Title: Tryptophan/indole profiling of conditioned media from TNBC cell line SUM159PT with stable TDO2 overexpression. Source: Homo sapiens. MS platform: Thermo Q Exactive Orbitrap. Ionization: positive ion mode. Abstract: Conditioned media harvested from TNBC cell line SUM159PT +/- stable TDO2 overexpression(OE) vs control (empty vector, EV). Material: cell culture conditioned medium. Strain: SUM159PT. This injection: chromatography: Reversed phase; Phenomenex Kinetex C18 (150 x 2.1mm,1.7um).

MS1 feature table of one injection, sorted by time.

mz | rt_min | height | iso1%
162.002 | 1.38 | 4.2e4 | -
110.009 | 1.38 | 4.1e4 | -
148.075 | 1.38 | 3.8e4 | -
266.011 | 1.38 | 3.4e4 | -
159.006 | 1.38 | 3.4e4 | -
121.065 | 1.38 | 3.4e4 | -
79.054 | 1.38 | 3.3e4 | -
71.029 | 1.38 | 2.7e4 | -
135.101 | 1.38 | 2.5e4 | -
82.022 | 1.38 | 2.4e4 | -
235.169 | 1.38 | 2.4e4 | -
91.050 | 1.38 | 2.4e4 | -
192.990 | 1.38 | 2.2e4 | -
102.037 | 1.38 | 2.2e4 | -
163.998 | 1.38 | 2.2e4 | -
182.962 | 1.38 | 2.1e4 | -
88.509 | 1.38 | 2.1e4 | -
96.961 | 1.38 | 2.0e4 | -
189.997 | 1.38 | 1.9e4 | -
159.965 | 1.38 | 1.9e4 | -
85.040 | 1.38 | 1.9e4 | -
159.113 | 1.38 | 1.7e4 | -
150.996 | 1.38 | 1.7e4 | -
324.640 | 1.38 | 1.6e4 | -
136.076 | 1.39 | 2.7e5 | -
94.065 | 1.39 | 8.6e4 | -
231.073 | 1.39 | 7.8e4 | -
121.078 | 1.39 | 7.8e4 | -
119.073 | 1.39 | 4.0e4 | -
252.174 | 1.39 | 1.4e4 | -
146.060 | 1.39 | 1.2e5 | -
174.054 | 1.39 | 5.4e4 | -
163.086 | 1.39 | 3.4e4 | -
87.080 | 1.39 | 2.0e4 | -
171.138 | 1.39 | 1.9e4 | -
97.969 | 1.39 | 1.8e4 | -
111.968 | 1.40 | 7.2e4 | -
138.995 | 1.40 | 4.7e4 | -
81.045 | 1.40 | 2.2e4 | -
219.047 | 1.40 | 2.1e4 | -
228.232 | 1.40 | 1.9e4 | -
269.210 | 1.40 | 1.8e4 | -
242.982 | 1.40 | 1.6e4 | -
193.989 | 1.40 | 1.6e4 | -
137.082 | 1.40 | 1.4e4 | -
227.164 | 1.40 | 1.2e4 | -
75.055 | 1.41 | 3.7e5 | -
110.522 | 1.41 | 1.7e5 | -
173.030 | 1.41 | 1.1e5 | -
132.004 | 1.41 | 5.3e4 | -
100.050 | 1.41 | 4.4e4 | -
114.558 | 1.41 | 4.1e4 | -
130.533 | 1.41 | 2.6e4 | -
170.985 | 1.41 | 2.5e4 | -
197.992 | 1.41 | 2.4e4 | -
184.961 | 1.41 | 1.5e4 | -
139.098 | 1.41 | 1.4e4 | -
101.034 | 1.41 | 1.3e4 | -
141.979 | 1.41 | 8.8e4 | -
92.522 | 1.41 | 5.9e4 | -
116.002 | 1.41 | 5.8e4 | -
156.966 | 1.41 | 4.2e4 | -
198.001 | 1.41 | 3.6e4 | -
152.036 | 1.41 | 3.4e4 | -
114.964 | 1.41 | 3.4e4 | -
125.060 | 1.41 | 2.1e4 | -
241.216 | 1.41 | 2.0e4 | -
141.102 | 1.41 | 1.9e4 | -
110.023 | 1.41 | 1.9e4 | -
156.984 | 1.41 | 1.8e4 | -
98.509 | 1.41 | 1.4e4 | -
144.138 | 1.41 | 1.4e4 | -
104.008 | 1.41 | 1.3e4 | -
201.008 | 1.41 | 1.2e4 | -
136.021 | 1.41 | 1.2e4 | -
404.192 | 1.42 | 1.2e5 | 19
229.118 | 1.42 | 5.6e4 | -
205.107 | 1.42 | 3.8e4 | -
212.092 | 1.42 | 3.1e4 | -
268.126 | 1.42 | 2.5e4 | -
187.126 | 1.42 | 2.1e4 | -
159.065 | 1.42 | 1.9e4 | -
236.647 | 1.42 | 1.7e4 | -
154.061 | 1.42 | 1.4e4 | -
352.144 | 1.44 | 2.3e4 | -
165.091 | 1.44 | 1.5e4 | -
191.993 | 1.44 | 1.4e4 | -
88.525 | 1.44 | 1.3e4 | -
237.087 | 1.45 | 1.9e5 | -
267.097 | 1.45 | 1.3e5 | -
110.522 | 1.45 | 1.2e5 | -
309.166 | 1.45 | 4.0e4 | -
185.153 | 1.45 | 1.7e4 | -
189.959 | 1.45 | 1.6e4 | -
195.099 | 1.45 | 1.2e4 | -
223.652 | 1.46 | 2.3e4 | -
81.014 | 1.46 | 1.1e4 | -
191.081 | 1.46 | 3.4e4 | -
97.040 | 1.47 | 2.9e4 | -
204.967 | 1.47 | 2.2e4 | -
201.148 | 1.47 | 1.6e4 | -
92.071 | 1.47 | 1.3e4 | -
221.092 | 1.48 | 6.4e4 | -
200.145 | 1.48 | 5.2e4 | -
327.160 | 1.48 | 2.7e4 | -
103.095 | 1.48 | 1.7e4 | -
90.529 | 1.48 | 1.5e4 | -
215.016 | 1.48 | 1.2e4 | -
92.034 | 1.48 | 1.1e4 | -
153.998 | 1.48 | 2.2e4 | -
79.021 | 1.48 | 1.2e4 | -
98.955 | 1.49 | 2.2e4 | -
156.023 | 1.49 | 1.2e4 | -
143.034 | 1.49 | 1.2e4 | -
133.101 | 1.49 | 1.1e4 | -
139.087 | 1.49 | 1.0e4 | -
295.128 | 1.50 | 2.4e5 | 13
407.621 | 1.50 | 2.5e4 | -
165.031 | 1.51 | 7.8e4 | -
449.169 | 1.51 | 2.9e4 | -
384.182 | 1.51 | 1.8e4 | -
126.990 | 1.51 | 1.1e4 | -
176.972 | 1.51 | 1.2e5 | -
249.126 | 1.51 | 6.2e4 | -
316.186 | 1.51 | 2.7e4 | -
77.043 | 1.51 | 2.5e4 | -
115.095 | 1.51 | 1.9e4 | -
130.065 | 1.51 | 1.7e4 | -
124.059 | 1.51 | 1.5e4 | -
159.962 | 1.51 | 1.3e4 | -
268.103 | 1.51 | 1.3e4 | -
137.082 | 1.51 | 1.3e4 | -
189.123 | 1.52 | 3.1e5 | -
330.165 | 1.52 | 1.5e5 | 14
311.123 | 1.52 | 3.7e4 | -
143.118 | 1.52 | 3.4e4 | -
68.993 | 1.52 | 2.1e4 | -
185.023 | 1.52 | 1.5e4 | -
104.034 | 1.52 | 1.3e4 | -
101.096 | 1.52 | 1.2e4 | -
149.096 | 1.52 | 1.1e4 | -
233.149 | 1.53 | 2.9e5 | 11
333.658 | 1.53 | 3.5e4 | -
241.115 | 1.53 | 3.0e4 | -
173.128 | 1.53 | 2.8e4 | -
111.055 | 1.53 | 3.4e4 | -
208.190 | 1.53 | 1.8e4 | -
176.030 | 1.53 | 1.6e4 | -
127.050 | 1.53 | 1.3e4 | -
117.074 | 1.53 | 1.3e4 | -
110.060 | 1.53 | 1.3e4 | -
251.077 | 1.54 | 1.9e5 | -
137.046 | 1.54 | 1.8e5 | -
110.522 | 1.54 | 1.3e5 | -
273.059 | 1.54 | 5.3e4 | -
401.202 | 1.54 | 4.8e4 | -
112.062 | 1.54 | 4.1e4 | -
338.684 | 1.54 | 3.8e4 | -
90.091 | 1.54 | 2.0e4 | -
102.037 | 1.54 | 2.0e4 | -
199.133 | 1.54 | 2.0e4 | -
130.097 | 1.54 | 1.8e4 | -
159.102 | 1.54 | 1.6e4 | -
172.097 | 1.54 | 1.5e4 | -
189.959 | 1.54 | 1.5e4 | -
139.098 | 1.54 | 1.4e4 | -
246.144 | 1.56 | 4.8e5 | 10
148.977 | 1.56 | 1.1e5 | -
229.118 | 1.56 | 2.6e4 | -
146.961 | 1.56 | 1.9e4 | -
236.930 | 1.56 | 1.6e4 | -
121.966 | 1.56 | 1.2e4 | -
128.951 | 1.57 | 2.8e5 | -
171.993 | 1.57 | 2.6e5 | -
278.098 | 1.57 | 8.9e4 | -
111.984 | 1.57 | 8.7e4 | -
555.189 | 1.57 | 6.5e4 | -
236.938 | 1.57 | 2.9e4 | -
324.216 | 1.57 | 2.4e4 | -
126.536 | 1.57 | 2.4e4 | -
194.096 | 1.57 | 1.7e4 | -
193.989 | 1.57 | 1.6e4 | -
169.960 | 1.57 | 1.5e4 | -
142.123 | 1.57 | 1.4e4 | -
125.082 | 1.57 | 1.3e4 | -
126.955 | 1.57 | 1.3e4 | -
329.181 | 1.57 | 1.2e4 | -
199.988 | 1.58 | 4.0e5 | -
186.956 | 1.58 | 2.5e5 | -
171.149 | 1.58 | 2.3e5 | -
139.050 | 1.58 | 1.9e5 | -
169.977 | 1.58 | 1.0e5 | -
200.972 | 1.58 | 8.8e4 | -
181.988 | 1.58 | 5.0e4 | -
345.195 | 1.58 | 4.6e4 | -
172.977 | 1.58 | 4.1e4 | -
112.520 | 1.58 | 2.8e4 | -
169.997 | 1.58 | 1.8e4 | -
150.128 | 1.58 | 1.5e4 | -
165.091 | 1.58 | 1.5e4 | -
347.012 | 1.58 | 1.4e4 | -
250.147 | 1.58 | 1.2e4 | -
144.138 | 1.58 | 1.1e4 | -
122.547 | 1.59 | 4.6e5 | -
261.144 | 1.59 | 2.5e5 | -
243.133 | 1.59 | 1.2e5 | -
316.150 | 1.59 | 4.9e4 | -
123.049 | 1.59 | 4.6e4 | -
606.919 | 1.59 | 1.7e4 | -
90.529 | 1.59 | 1.4e4 | -
110.522 | 1.59 | 1.2e5 | -
279.684 | 1.59 | 4.5e4 | -
224.128 | 1.59 | 3.3e4 | -
83.022 | 1.59 | 1.6e4 | -
121.072 | 1.59 | 1.4e4 | -
115.039 | 1.60 | 3.1e4 | -
160.097 | 1.60 | 2.3e4 | -
117.074 | 1.60 | 1.3e4 | -
97.028 | 1.60 | 1.2e4 | -
142.939 | 1.61 | 1.9e4 | -
260.160 | 1.62 | 7.1e4 | -
122.060 | 1.62 | 1.9e4 | -
111.080 | 1.62 | 1.6e4 | -
197.117 | 1.62 | 1.1e4 | -
139.050 | 1.62 | 2.3e5 | 8
215.016 | 1.62 | 1.5e4 | -
228.116 | 1.63 | 1.0e5 | -
266.966 | 1.63 | 9.4e4 | -
121.040 | 1.63 | 8.1e4 | -
185.983 | 1.63 | 3.1e4 | -
127.967 | 1.63 | 1.8e4 | -
288.948 | 1.63 | 1.7e4 | -
182.081 | 1.64 | 1.3e5 | -
351.182 | 1.64 | 4.6e4 | -
116.962 | 1.64 | 2.0e4 | -
140.951 | 1.64 | 1.8e4 | -
194.117 | 1.64 | 4.4e5 | -
240.180 | 1.64 | 1.6e5 | -
100.014 | 1.64 | 5.6e4 | -
125.071 | 1.64 | 4.2e4 | -
118.967 | 1.64 | 2.7e4 | -
227.102 | 1.65 | 3.9e5 | -
202.107 | 1.65 | 3.7e5 | -
281.149 | 1.65 | 1.6e5 | -
108.517 | 1.65 | 1.5e5 | -
184.097 | 1.65 | 1.4e5 | -
109.515 | 1.65 | 6.2e4 | -
116.972 | 1.65 | 6.2e4 | -
294.155 | 1.65 | 2.8e4 | -
173.078 | 1.66 | 1.8e5 | -
231.084 | 1.66 | 1.8e5 | -
151.097 | 1.66 | 1.3e5 | -
209.102 | 1.66 | 6.4e4 | -
129.102 | 1.66 | 4.3e4 | -
203.139 | 1.66 | 5.6e5 | -
531.240 | 1.66 | 5.3e5 | -
344.205 | 1.66 | 4.7e5 | 36
617.788 | 1.66 | 4.3e5 | -
340.170 | 1.66 | 2.9e5 | -
297.168 | 1.66 | 1.4e5 | -
339.805 | 1.67 | 5.5e5 | -
115.964 | 1.67 | 5.5e5 | -
100.510 | 1.67 | 3.5e5 | -
221.116 | 1.67 | 2.5e5 | -
146.118 | 1.67 | 1.3e5 | -
100.112 | 1.67 | 1.2e5 | -
126.972 | 1.67 | 1.1e5 | -
133.975 | 1.67 | 7.7e4 | -
130.050 | 1.68 | 5.5e5 | -
360.189 | 1.68 | 5.2e5 | -
148.051 | 1.68 | 4.6e5 | -
287.160 | 1.68 | 3.7e5 | -
86.096 | 1.68 | 2.9e5 | -
201.123 | 1.68 | 2.8e5 | -
367.208 | 1.68 | 2.7e5 | -
117.959 | 1.68 | 2.2e5 | -
153.139 | 1.68 | 2.1e5 | -
531.259 | 1.68 | 1.8e5 | -
251.136 | 1.68 | 1.6e5 | -
357.213 | 1.68 | 1.6e5 | -
209.092 | 1.68 | 1.3e5 | -
98.014 | 1.68 | 1.3e5 | -
219.134 | 1.68 | 1.3e5 | -
348.176 | 1.68 | 1.2e5 | -
404.713 | 1.68 | 9.1e4 | -
318.166 | 1.68 | 7.0e4 | -
112.967 | 1.68 | 6.1e4 | -
326.207 | 1.68 | 6.0e4 | -
140.996 | 1.68 | 5.9e4 | -
180.159 | 1.68 | 4.0e4 | -
253.118 | 1.68 | 4.6e5 | -
148.060 | 1.68 | 3.4e5 | -
733.995 | 1.68 | 3.2e5 | 146
376.171 | 1.68 | 2.2e5 | -
117.091 | 1.68 | 1.2e5 | -
152.128 | 1.68 | 1.1e5 | -
70.065 | 1.68 | 9.2e4 | -
111.541 | 1.68 | 8.9e4 | -
159.092 | 1.69 | 5.7e5 | -
144.081 | 1.69 | 4.9e5 | -
132.081 | 1.69 | 3.7e5 | 10
118.065 | 1.69 | 3.7e5 | -
813.325 | 1.69 | 3.4e5 | -
277.118 | 1.69 | 2.4e5 | -
203.091 | 1.69 | 2.4e5 | -
286.176 | 1.69 | 1.9e5 | -
170.060 | 1.69 | 1.8e5 | -
545.256 | 1.69 | 1.5e5 | -
253.128 | 1.69 | 1.3e5 | -
275.110 | 1.69 | 1.1e5 | -
510.219 | 1.69 | 1.1e5 | -
551.253 | 1.69 | 7.5e4 | -
101.509 | 1.69 | 6.5e4 | -
366.165 | 1.69 | 5.1e5 | -
474.645 | 1.69 | 4.5e5 | -
592.804 | 1.69 | 4.3e5 | -
295.165 | 1.69 | 3.6e5 | -
314.180 | 1.69 | 3.0e5 | -
474.845 | 1.69 | 2.6e5 | -
657.295 | 1.69 | 1.9e5 | -
333.155 | 1.69 | 1.6e5 | -
112.520 | 1.69 | 1.5e5 | -
110.522 | 1.69 | 1.3e5 | -
72.081 | 1.69 | 1.2e5 | -
101.060 | 1.69 | 9.4e4 | -
265.154 | 1.70 | 5.3e5 | -
474.243 | 1.70 | 3.6e5 | -
197.128 | 1.70 | 2.9e5 | -
327.201 | 1.70 | 2.9e5 | -
610.337 | 1.70 | 2.3e5 | -
533.299 | 1.70 | 1.8e5 | -
334.139 | 1.70 | 1.6e5 | -
158.096 | 1.70 | 1.6e5 | -
868.869 | 1.70 | 1.3e5 | -
115.075 | 1.70 | 1.0e5 | -
187.108 | 1.70 | 9.8e4 | -
85.065 | 1.70 | 5.4e4 | -
212.143 | 1.70 | 4.2e5 | -
329.149 | 1.70 | 3.5e5 | -
249.157 | 1.70 | 3.4e5 | -
225.109 | 1.70 | 2.3e5 | -
88.076 | 1.70 | 1.8e5 | -
402.233 | 1.70 | 1.4e5 | -
143.107 | 1.70 | 1.4e5 | -
334.222 | 1.70 | 1.2e5 | -
89.060 | 1.70 | 1.0e5 | -
209.138 | 1.70 | 8.6e4 | -
211.094 | 1.70 | 8.4e4 | -
201.110 | 1.70 | 7.8e4 | -
135.102 | 1.71 | 5.1e5 | -
476.306 | 1.71 | 4.8e5 | -
167.107 | 1.71 | 1.8e5 | -
82.065 | 1.71 | 1.7e5 | -
190.050 | 1.71 | 1.7e5 | -
155.154 | 1.71 | 1.5e5 | -
174.112 | 1.71 | 1.0e5 | -
192.976 | 1.71 | 7.4e4 | -
139.075 | 1.71 | 6.8e4 | -
80.049 | 1.72 | 4.4e5 | -
360.212 | 1.72 | 4.3e5 | -
287.080 | 1.72 | 1.9e5 | -
223.154 | 1.72 | 6.1e4 | -
217.107 | 1.72 | 3.7e5 | -
385.316 | 1.72 | 3.4e5 | -
110.522 | 1.72 | 2.5e5 | -
564.358 | 1.72 | 1.7e5 | -
99.080 | 1.72 | 1.5e5 | -
124.087 | 1.72 | 1.4e5 | -
173.081 | 1.72 | 1.3e5 | -
160.097 | 1.72 | 1.1e5 | -
104.030 | 1.72 | 1.0e5 | -
91.006 | 1.72 | 2.9e4 | -
90.507 | 1.73 | 5.2e5 | -
123.040 | 1.73 | 4.7e5 | 12
111.519 | 1.73 | 4.7e5 | -
184.985 | 1.73 | 4.2e5 | -
89.507 | 1.73 | 3.9e5 | -
538.359 | 1.73 | 3.8e5 | -
102.535 | 1.73 | 3.6e5 | -
156.081 | 1.73 | 3.2e5 | -
159.084 | 1.73 | 3.1e5 | -
95.044 | 1.73 | 1.9e5 | -
91.505 | 1.73 | 1.9e5 | -
498.400 | 1.73 | 1.7e5 | -
260.185 | 1.73 | 1.6e5 | -
155.070 | 1.73 | 1.5e5 | -
190.979 | 1.73 | 1.5e5 | -
171.034 | 1.73 | 1.5e5 | -
186.981 | 1.73 | 1.5e5 | -
74.096 | 1.73 | 1.3e5 | -
195.993 | 1.73 | 1.2e5 | -
118.032 | 1.73 | 1.1e5 | -
143.981 | 1.73 | 8.6e4 | -
97.065 | 1.73 | 7.9e4 | -
123.049 | 1.73 | 7.1e4 | -
192.065 | 1.73 | 6.9e4 | -
127.075 | 1.73 | 6.8e4 | -
194.975 | 1.73 | 6.0e4 | -
150.996 | 1.73 | 5.3e4 | -
79.042 | 1.73 | 5.1e4 | -
